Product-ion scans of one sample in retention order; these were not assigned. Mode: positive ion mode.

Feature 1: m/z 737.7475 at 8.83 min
• 737.748=100
• 632.633=63
• 88.114=45
• 650.643=24
• 264.268=12
• 614.623=5
• 282.280=2
• 602.623=2
• 638.645=1

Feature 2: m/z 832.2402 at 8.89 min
• 832.239=100
• 355.070=39
• 281.052=14
• 503.108=8
• 429.089=8
• 221.084=8
• 341.018=5
• 415.037=5
• 577.126=4
• 266.999=2
• 815.210=2
• 295.103=2
• 207.032=2
• 147.066=2
• 400.985=2
• 489.057=1
• 829.582=1
• 326.966=1
• 369.123=1

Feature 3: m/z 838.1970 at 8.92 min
• 778.604=100
• 357.068=70
• 359.066=65
• 358.069=59
• 654.615=52
• 283.049=47
• 779.617=46
• 791.552=34
• 773.537=29
• 780.555=28
• 281.051=24
• 223.083=24
• 655.610=23
• 356.067=22
• 184.074=21
• 355.075=21
• 360.064=19
• 419.025=18
• 343.020=17
• 432.090=16
• 433.095=15
• 821.186=15

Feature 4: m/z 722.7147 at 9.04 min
• 722.714=100
• 59.063=9
• 623.654=8
• 449.364=8
• 425.363=8
• 575.505=7
• 607.561=2
• 646.646=2
• 521.453=2
• 423.348=2
• 522.523=2
• 622.654=1
• 704.696=1
• 451.380=1
• 579.545=1
• 687.623=1
• 605.663=1
• 435.347=1
• 264.268=1
• 437.362=1
• 463.376=1
• 581.527=1

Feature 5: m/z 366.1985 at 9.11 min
• 279.095=100
• 88.113=57
• 282.183=13
• 223.107=9
• 201.045=9
• 181.079=5
• 283.179=5
• 265.136=4
• 324.165=4
• 102.131=3
• 257.203=2
• 127.085=2
• 181.057=2

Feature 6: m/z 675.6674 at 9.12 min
• 640.628=100
• 360.353=43
• 675.665=16
• 658.637=4

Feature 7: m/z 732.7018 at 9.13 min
• 732.700=100
• 88.113=13
• 184.074=11
• 696.594=4
• 645.599=2
• 715.601=2
• 435.387=1
• 697.602=1
• 337.242=1
• 74.100=1
• 697.687=1
• 337.276=1
• 411.355=1
• 281.189=1
• 185.082=1
• 547.344=1
• 369.340=1
• 369.353=1
• 413.347=1

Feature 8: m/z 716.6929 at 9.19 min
• 716.693=100
• 59.063=30

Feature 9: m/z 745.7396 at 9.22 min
• 88.114=100
• 88.077=31
• 184.071=10
• 687.562=6
• 604.564=3
• 601.528=3
• 685.608=3
• 604.536=3
• 646.626=2
• 743.359=2
• 685.631=2

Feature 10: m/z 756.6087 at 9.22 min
• 756.608=100
• 696.583=28
• 337.242=13
• 100.114=3
• 184.073=3
• 397.295=1
• 416.313=1
• 360.358=1
• 636.546=1

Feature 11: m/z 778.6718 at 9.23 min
• 743.620=100
• 661.670=38
• 473.331=27
• 221.048=18
• 761.630=11
• 679.682=11
• 725.618=9
• 660.672=5
• 461.292=5
• 713.572=4
• 731.583=4
• 237.040=4
• 760.656=4
• 678.677=3
• 193.017=3
• 264.268=3
• 489.323=3
• 491.337=2
• 369.351=2
• 643.654=2
• 100.113=2
• 209.012=2

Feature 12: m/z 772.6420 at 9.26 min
• 772.636=100
• 549.486=38
• 501.394=13
• 499.376=11
• 184.073=7
• 161.131=2
• 473.362=1
• 313.272=1
• 755.632=1
• 527.413=1

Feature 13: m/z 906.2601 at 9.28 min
• 906.258=100
• 429.089=20
• 355.070=14
• 341.018=5
• 281.051=4
• 221.084=4
• 503.108=2
• 295.103=2
• 889.233=1
• 415.037=1
• 207.032=1
• 266.999=1
• 651.142=1
• 369.122=1
• 147.065=1
• 400.984=1
• 577.127=1
• 489.057=1

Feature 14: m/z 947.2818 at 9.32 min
• 947.284=100
• 59.063=4
• 887.571=1
• 862.595=1

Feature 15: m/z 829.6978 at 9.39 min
• 829.706=100
• 184.073=7
• 59.064=2
• 744.604=2
• 812.641=2
• 601.503=1
• 744.634=1
• 812.679=1
• 811.768=1
• 646.486=1
• 742.566=1
• 185.082=1
• 826.983=1
• 793.610=1

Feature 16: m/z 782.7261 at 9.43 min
• 184.073=100
• 88.113=25
• 551.502=24
• 723.494=19
• 599.496=12

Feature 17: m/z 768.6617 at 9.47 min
• 184.072=100
• 751.632=62
• 750.727=50
• 627.536=49
• 151.074=27
• 468.405=24
• 551.489=24
• 550.485=22
• 523.457=21
• 522.449=18
• 191.107=18
• 467.400=17
• 750.757=16
• 470.411=14
• 496.427=13
• 579.535=13
• 549.485=12
• 466.401=12
• 469.408=12
• 397.317=11
• 732.719=11
• 577.505=11

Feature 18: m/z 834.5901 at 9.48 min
• 575.503=100
• 834.598=82
• 603.534=47
• 88.113=41
• 184.073=12
• 547.471=12
• 88.077=6
• 817.693=5
• 775.516=4
• 651.529=4
• 549.487=3
• 561.451=3
• 577.513=2

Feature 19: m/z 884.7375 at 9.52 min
• 884.744=100
• 575.502=29
• 573.487=14
• 867.704=10
• 625.519=2
• 549.487=2
• 577.518=2
• 184.072=2
• 611.468=1
• 849.694=1
• 100.113=1
• 599.505=1
• 597.487=1
• 601.517=1
• 102.128=1
• 587.464=1
• 571.473=1
• 88.113=1
• 600.506=1

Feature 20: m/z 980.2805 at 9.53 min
• 980.275=100
• 429.088=22
• 503.107=18
• 355.070=14
• 281.051=13
• 341.017=7
• 221.084=6
• 963.250=4
• 415.037=4
• 295.103=3
• 207.031=2
• 369.122=2
• 147.065=1
• 266.998=1
• 977.142=1
• 725.164=1
• 489.054=1
• 400.986=1
• 326.965=1
• 577.125=1
• 651.145=1

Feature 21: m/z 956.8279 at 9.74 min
• 874.699=100
• 898.692=27
• 88.113=15
• 871.688=10
• 659.517=7
• 939.784=7
• 772.657=7
• 798.659=6
• 898.721=6
• 794.796=6
• 947.692=6
• 611.482=6
• 849.540=5
• 623.502=5

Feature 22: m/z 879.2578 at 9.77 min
• 879.250=100
• 797.664=72
• 355.068=42
• 371.101=39
• 874.694=23
• 429.086=19
• 445.116=17
• 281.050=16
• 430.090=16
• 356.066=16
• 372.109=15
• 341.018=14
• 267.000=11
• 874.731=10
• 297.076=9
• 184.072=9
• 357.057=9
• 447.117=9
• 446.118=8
• 223.065=7
• 282.046=5
• 102.129=5

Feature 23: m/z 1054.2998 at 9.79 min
• 1054.294=100
• 355.070=20
• 429.089=12
• 503.108=10
• 281.051=9
• 221.084=5
• 1037.269=4
• 341.018=4
• 577.126=3
• 415.038=3
• 295.103=3
• 369.122=2
• 207.033=1
• 266.999=1
• 147.065=1
• 1050.922=1
• 489.055=1
• 799.178=1
• 400.986=1
• 1021.236=1

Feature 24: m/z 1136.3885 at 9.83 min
• 1136.374=100
• 100.112=7
• 823.683=5
• 97.075=2
• 824.696=1
• 83.082=1

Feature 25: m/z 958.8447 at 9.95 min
• 876.713=100
• 900.713=9
• 875.715=5
• 637.516=4
• 599.503=3
• 625.517=3
• 611.509=3
• 88.114=2
• 941.754=2

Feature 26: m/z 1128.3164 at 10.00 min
• 1128.313=100
• 429.088=14
• 355.070=12
• 281.050=5
• 503.107=5
• 1111.288=4
• 221.084=4
• 341.017=3
• 295.102=2
• 577.123=2
• 369.119=2
• 415.034=1
• 207.032=1
• 651.144=1
• 1095.251=1
• 1124.703=1
• 147.065=1

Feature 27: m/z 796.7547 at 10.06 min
• 523.464=100
• 522.460=72
• 551.496=61
• 496.443=58
• 497.448=53
• 579.529=48
• 524.475=35
• 550.491=34
• 525.478=33
• 495.436=31
• 578.522=30
• 521.457=21
• 552.504=19
• 553.514=18
• 494.425=11
• 607.557=10
• 577.519=9
• 549.487=9
• 184.074=8
• 467.409=6
• 779.717=5
• 779.688=4

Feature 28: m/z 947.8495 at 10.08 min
• 626.523=100
• 602.523=60
• 625.519=51
• 930.763=48
• 601.520=35
• 648.507=26
• 339.291=15
• 650.522=15
• 647.503=12
• 624.506=12
• 600.507=9
• 340.293=8
• 674.521=8
• 649.519=7
• 287.238=6
• 203.180=6
• 269.227=6
• 628.539=6
• 623.502=5
• 599.503=5
• 912.755=4
• 944.751=3

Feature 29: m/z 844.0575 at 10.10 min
• 825.808=100
• 579.538=84
• 825.688=75
• 184.078=71
• 549.485=61
• 250.258=41
• 601.531=21
• 573.494=21
• 547.466=20

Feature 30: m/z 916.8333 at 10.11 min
• 916.824=100
• 88.114=32
• 603.533=15
• 605.549=7
• 899.766=3
• 601.517=3
• 88.077=1
• 617.515=1

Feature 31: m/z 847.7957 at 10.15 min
• 574.490=100
• 552.507=54
• 573.488=53
• 550.491=51
• 576.507=47
• 549.488=30
• 551.504=30
• 830.731=27
• 548.476=27
• 575.503=23
• 602.522=19
• 547.473=15
• 578.522=13
• 812.722=10
• 604.537=8
• 601.520=7
• 313.273=6
• 577.519=6
• 261.222=5
• 314.278=3
• 524.474=3
• 603.532=3

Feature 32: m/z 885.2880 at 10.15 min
• 866.829=100
• 885.289=93
• 563.502=92
• 575.500=51
• 599.498=42
• 580.829=40
• 867.831=30
• 612.885=29
• 573.483=27
• 564.503=25
• 601.510=24
• 577.514=22
• 855.743=22
• 264.269=21
• 867.748=20
• 611.495=19
• 586.597=18
• 581.837=17
• 625.517=15
• 589.521=14
• 868.755=13
• 613.885=12

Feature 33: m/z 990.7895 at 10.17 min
• 905.743=100
• 873.848=39
• 445.129=37
• 954.727=36
• 355.068=32
• 973.808=27
• 909.550=26
• 59.063=22
• 371.100=20
• 903.769=18
• 888.785=17
• 973.780=14
• 973.846=14
• 430.090=12
• 905.693=9
• 358.062=8
• 282.054=7
• 116.107=6
• 446.118=6
• 372.085=6
• 88.114=5
• 973.622=5

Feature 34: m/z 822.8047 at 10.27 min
• 549.486=100
• 523.471=84
• 577.517=78
• 551.503=50
• 521.457=16
• 605.550=10
• 805.727=6
• 239.238=4
• 265.254=3
• 820.124=3
• 211.206=3
• 579.532=3
• 313.275=2

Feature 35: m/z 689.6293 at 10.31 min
• 370.355=100
• 369.352=78
• 161.132=3
• 147.116=3
• 672.577=2

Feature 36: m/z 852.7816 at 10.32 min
• 852.783=100
• 578.514=22
• 579.517=16
• 577.509=14
• 553.506=11
• 554.512=10
• 552.499=9
• 555.515=5
• 576.507=5
• 551.494=5
• 580.528=4
• 581.530=3
• 550.490=2
• 835.752=1
• 606.545=1
• 607.545=1
• 605.539=1
• 575.505=1

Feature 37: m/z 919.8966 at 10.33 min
• 614.896=100
• 613.892=46
• 615.899=31
• 88.113=15
• 612.886=3

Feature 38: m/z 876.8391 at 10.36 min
• 603.524=100
• 577.510=97
• 602.521=92
• 576.506=87
• 579.524=84
• 578.521=83
• 859.765=41
• 575.503=39
• 601.519=34
• 605.540=13
• 604.538=10
• 841.754=7
• 263.237=5
• 873.989=4
• 264.240=4
• 265.251=3
• 313.274=3
• 574.491=3
• 314.277=2
• 339.289=2
• 340.293=2
• 266.256=2

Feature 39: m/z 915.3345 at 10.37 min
• 915.331=100
• 611.878=58
• 610.872=55
• 612.884=39
• 613.891=16
• 609.867=6
• 614.892=2

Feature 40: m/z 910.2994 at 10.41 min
• 910.303=100
• 905.754=20
• 607.858=18
• 606.848=15
• 605.841=14
• 608.865=13
• 609.865=12
• 610.870=5
• 611.873=5
• 625.502=3
• 612.891=3
• 627.525=3
• 601.526=2
• 603.524=2
• 603.560=1
• 809.592=1
• 599.500=1
• 577.512=1
• 611.896=1
• 623.495=1
• 610.907=1
• 278.281=1

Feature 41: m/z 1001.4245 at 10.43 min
• 1001.435=100
• 700.532=3
• 102.130=3
• 100.111=3
• 895.845=3
• 900.882=2
• 88.113=2
• 655.541=2
• 656.573=2
• 941.704=2
• 895.886=2
• 883.874=2
• 116.145=1
• 654.557=1
• 604.552=1
• 984.788=1
• 333.271=1
• 900.787=1
• 894.642=1
• 680.575=1
• 264.267=1
• 680.558=1

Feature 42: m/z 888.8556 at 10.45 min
• 589.517=100
• 601.517=91
• 591.532=88
• 603.533=53
• 615.534=34
• 871.774=34
• 575.504=25
• 587.504=11
• 577.518=8
• 263.238=6
• 853.764=6
• 617.552=5
• 885.958=4
• 339.289=4
• 265.252=4
• 327.289=3
• 629.551=3
• 563.503=3
• 245.226=2

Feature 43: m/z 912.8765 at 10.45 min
• 591.534=100
• 632.632=91
• 894.862=81
• 630.618=41
• 565.521=36
• 895.777=32
• 615.535=26
• 613.522=24
• 625.518=23
• 599.501=20
• 264.269=15
• 614.627=13
• 627.528=13
• 639.532=12
• 611.507=11
• 612.610=9
• 287.239=8
• 628.600=8
• 601.512=8
• 262.257=6
• 617.552=6
• 327.293=6

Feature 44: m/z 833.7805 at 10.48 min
• 577.516=100
• 551.502=77
• 549.481=6
• 816.762=3
• 239.235=2
• 574.488=2
• 560.524=2

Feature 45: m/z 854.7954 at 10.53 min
• 854.792=100
• 579.530=20
• 580.530=20
• 581.535=17
• 554.510=12
• 553.511=11
• 551.504=10
• 577.520=9
• 552.501=8
• 555.511=7
• 578.524=3
• 549.490=2
• 184.071=2
• 608.552=1
• 582.552=1
• 609.579=1
• 850.813=1
• 525.474=1
• 525.488=1
• 524.463=1
• 523.471=1
• 583.562=1

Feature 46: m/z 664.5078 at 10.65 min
• 369.353=100
• 629.535=9
• 608.401=5
• 367.337=3
• 647.571=3
• 496.268=2
• 552.331=2
• 243.213=2

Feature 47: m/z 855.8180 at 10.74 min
• 855.811=100
• 582.545=28
• 554.512=23
• 581.542=23
• 553.511=22
• 552.512=20
• 580.541=17
• 579.538=13
• 551.505=4
• 609.541=3
• 837.833=3
• 577.533=2
• 184.073=2
• 782.544=2
• 610.573=1
• 566.533=1
• 553.483=1
• 551.480=1
• 852.997=1

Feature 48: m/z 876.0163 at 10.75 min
• 576.505=100
• 602.524=97
• 578.523=80
• 601.520=49
• 577.518=48
• 575.503=37
• 858.757=21
• 604.544=10
• 603.537=6
• 604.507=3
• 576.615=3
• 602.611=3
• 760.601=3

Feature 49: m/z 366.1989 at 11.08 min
• 279.093=100
• 88.113=67
• 366.201=43
• 201.046=10
• 282.181=5
• 223.112=5
• 331.248=5
• 349.257=3
• 223.072=3
• 102.129=2

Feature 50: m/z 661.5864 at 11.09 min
• 661.591=100
• 562.385=2
• 293.243=2
• 369.350=1
• 562.419=1

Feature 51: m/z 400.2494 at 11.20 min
• 88.114=100
• 400.251=51
• 383.278=9
• 88.076=5
• 74.099=5
• 271.160=4
• 102.130=3
• 382.327=3

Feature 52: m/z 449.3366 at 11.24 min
• 449.341=100
• 59.064=30
• 362.211=6
• 350.337=5
• 88.114=4
• 366.180=4
• 407.205=4
• 388.947=2
• 100.116=2
• 431.089=2
• 367.249=2
• 366.208=2
• 367.150=2
• 365.187=2
• 89.114=1
• 102.129=1
• 389.192=1
• 196.143=1
• 84.082=1
• 305.894=1
• 432.274=1
• 362.226=1

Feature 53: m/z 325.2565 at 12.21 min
• 88.113=100
• 325.260=70
• 238.155=21
• 223.107=13
• 242.187=11
• 264.992=11
• 283.171=7
• 196.143=6
• 224.108=6
• 127.086=6
• 181.061=4
• 84.082=4
• 208.170=4
• 242.113=3
• 266.144=3
• 308.260=3
• 222.977=3
• 139.015=3
• 242.149=3
• 196.108=3
• 224.174=3
• 265.162=2

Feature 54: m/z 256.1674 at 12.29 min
• 239.144=100
• 256.167=68
• 163.075=56
• 127.087=34
• 154.977=21
• 214.155=20
• 105.034=19
• 113.951=15
• 195.952=10
• 85.040=10
• 84.083=9
• 133.086=8
• 89.061=6
• 197.093=5
• 59.053=5
• 88.113=5
• 155.082=5
• 215.036=4
• 196.001=4
• 214.121=3
• 127.051=3
• 101.109=3

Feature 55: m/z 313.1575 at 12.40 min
• 149.024=100
• 91.056=75
• 205.087=28
• 269.037=13
• 105.030=8
• 187.030=4
• 239.069=4
• 88.112=4
• 296.192=3
• 226.988=3
• 102.127=2
• 65.041=2

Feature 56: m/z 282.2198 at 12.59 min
• 282.219=100
• 180.978=69
• 88.114=32
• 162.005=32
• 223.108=20
• 240.137=17
• 240.169=16
• 199.142=14
• 265.173=14
• 181.061=12
• 84.082=9
• 102.970=8
• 222.067=8
• 222.008=8
• 139.013=8
• 127.087=7
• 223.141=7
• 198.123=7
• 181.097=7
• 195.118=7
• 265.137=6
• 264.207=6

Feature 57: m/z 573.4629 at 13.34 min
• 573.467=100
• 59.063=20
• 513.181=8
• 455.227=4
• 453.180=2
• 538.340=2
• 513.233=2
• 415.267=1
• 455.213=1
• 88.114=1
• 252.983=1

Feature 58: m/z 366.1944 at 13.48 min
• 279.094=100
• 88.113=53
• 201.047=11
• 223.108=5
• 282.180=3
• 331.252=3
• 324.199=3
• 181.062=2

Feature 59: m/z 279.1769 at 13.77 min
• 149.023=100
• 98.976=91
• 159.033=66
• 158.996=48
• 201.046=46
• 219.055=22
• 88.113=20
• 219.090=19
• 205.086=11
• 158.013=5
• 121.029=4
• 173.051=4
• 219.018=3

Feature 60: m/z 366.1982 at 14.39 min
• 279.094=100
• 88.113=55
• 366.201=39
• 201.046=10
• 223.108=7
• 331.255=4
• 324.194=4
• 282.181=4
• 279.181=2
• 181.061=2
• 283.173=2

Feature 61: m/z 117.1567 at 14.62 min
• 75.102=100
• 74.098=68
• 58.068=7
• 59.071=6
• 73.086=5
• 72.083=4

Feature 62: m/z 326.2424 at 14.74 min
• 88.113=100
• 309.227=19
• 239.153=9
• 265.986=9
• 181.014=6
• 89.116=5
• 266.992=4
• 265.958=4
• 225.122=4
• 284.161=4
• 239.138=4
• 223.978=4
• 102.129=4
• 266.151=3
• 59.053=3
• 225.087=3
• 84.082=3
• 100.114=3
• 197.092=3
• 127.086=3
• 309.163=3
• 165.006=3

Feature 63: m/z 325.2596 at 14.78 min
• 88.113=100
• 325.261=78
• 238.156=20
• 223.108=18
• 264.989=14
• 242.186=12
• 283.170=11
• 84.082=7
• 127.085=6
• 224.104=6
• 208.170=6
• 139.014=5
• 224.136=5
• 181.060=5
• 196.145=4
• 308.259=4
• 265.163=4
• 222.975=4
• 196.108=3
• 308.188=3
• 242.152=3
• 242.115=2

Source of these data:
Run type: pooled QC
Method: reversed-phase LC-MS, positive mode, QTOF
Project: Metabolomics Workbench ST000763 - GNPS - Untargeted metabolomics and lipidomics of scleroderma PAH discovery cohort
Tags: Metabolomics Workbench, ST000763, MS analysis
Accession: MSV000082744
